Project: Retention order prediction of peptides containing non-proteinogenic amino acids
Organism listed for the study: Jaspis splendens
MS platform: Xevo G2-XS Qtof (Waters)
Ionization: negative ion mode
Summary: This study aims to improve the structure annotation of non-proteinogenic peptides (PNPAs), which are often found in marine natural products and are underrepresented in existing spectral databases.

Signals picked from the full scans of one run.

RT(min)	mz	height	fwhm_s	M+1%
5.39	1079.194	3.5e2	1	-
5.39	383.992	2.3e2	1	-
5.40	859.110	6.0e2	1	-
5.40	299.048	5.6e2	1	-
5.40	432.101	2.9e2	2	-
5.40	417.902	2.6e2	1	-
5.40	637.995	6.2e2	2	-
5.40	356.003	4.6e2	1	-
5.40	639.009	3.0e2	1	-
5.40	417.916	2.6e2	1	-
5.41	195.029	4.4e2	1	-
5.41	859.095	3.5e2	1	-
5.41	1078.223	2.7e2	0	-
5.42	269.044	3.3e2	1	-
5.42	858.123	4.5e2	1	29
5.42	511.131	2.7e2	1	-
5.43	195.033	3.0e2	1	-
5.44	299.054	2.5e2	1	-
5.44	432.110	3.0e2	1	-
5.44	207.068	2.6e2	1	-
5.45	195.026	2.3e2	1	-
5.45	285.038	3.1e2	2	-
5.45	201.118	4.2e2	1	-
5.45	353.035	3.0e2	1	-
5.45	270.053	2.8e2	0	-
5.45	100.932	2.5e2	1	-
5.46	432.098	2.7e2	1	-
5.47	424.037	2.4e2	1	-
5.47	201.112	5.1e2	2	-
5.47	177.059	3.4e2	1	-
5.48	299.059	2.5e2	1	-
5.48	431.090	6.3e2	2	-
5.48	177.055	2.5e2	2	-
5.48	353.028	2.8e2	1	-
5.48	256.071	4.2e2	1	-
5.48	285.038	2.7e2	1	-
5.48	256.063	2.3e2	1	-
5.49	299.047	5.0e2	1	-
5.49	270.051	2.4e2	1	-
5.50	116.931	4.1e2	2	-
5.51	269.036	2.4e2	1	-
5.51	299.044	5.4e2	3	-
5.52	353.031	2.8e2	1	-
5.52	173.123	2.9e2	1	-
5.52	431.108	6.3e2	1	-
5.53	256.075	3.3e2	1	-
5.53	256.063	2.4e2	1	-
5.55	116.935	2.5e2	1	-
5.56	269.056	2.6e2	2	-
5.58	116.926	4.6e2	2	-
5.58	116.933	2.7e2	1	-
5.59	299.046	4.7e2	1	-
5.60	116.923	3.7e2	1	-
5.60	431.087	3.3e2	3	-
5.61	269.054	2.6e2	0	-
5.62	145.029	4.4e2	2	-
5.62	269.043	3.5e2	1	-
5.62	299.048	2.5e2	1	-
5.63	173.120	2.4e2	3	-
5.64	116.928	5.9e2	2	-
5.64	431.093	4.8e2	2	-
5.64	177.058	3.0e2	1	-
5.65	116.931	5.3e2	2	-
5.65	255.066	6.8e2	1	-
5.65	255.060	3.7e2	1	27
5.66	173.115	3.6e2	1	-
5.66	145.030	2.7e2	1	-
5.66	431.119	2.6e2	1	-
5.67	255.075	3.0e2	1	-
5.67	179.033	2.9e2	2	-
5.67	179.040	3.1e2	1	-
5.68	116.927	5.7e2	1	-
5.68	255.063	4.9e2	2	-
5.68	179.036	3.0e2	1	-
5.68	431.113	5.9e2	1	-
5.69	521.113	2.9e2	2	-
5.69	116.925	4.3e2	1	-
5.70	491.114	2.4e2	1	-
5.70	432.107	2.4e2	1	-
5.70	179.037	3.1e2	0	-
5.71	255.066	5.6e2	2	-
5.71	269.050	3.2e2	1	-
5.74	491.090	4.3e2	2	-
5.75	255.061	4.1e2	2	-
5.76	116.935	2.6e2	1	-
5.76	432.110	2.6e2	1	-
5.77	491.103	5.1e2	3	-
5.77	521.118	2.5e2	1	-
5.77	145.931	2.4e2	1	-
5.77	431.100	6.8e2	6	-
5.77	299.047	5.9e2	1	-
5.77	491.094	3.9e2	2	-
5.78	299.042	3.2e2	2	-
5.78	432.096	2.7e2	1	-
5.79	441.996	4.4e2	1	-
5.80	687.161	5.2e2	1	-
5.80	397.007	4.2e2	1	-
5.80	491.101	3.3e2	1	-
5.80	165.057	2.3e2	1	-
5.80	398.996	2.7e2	1	-
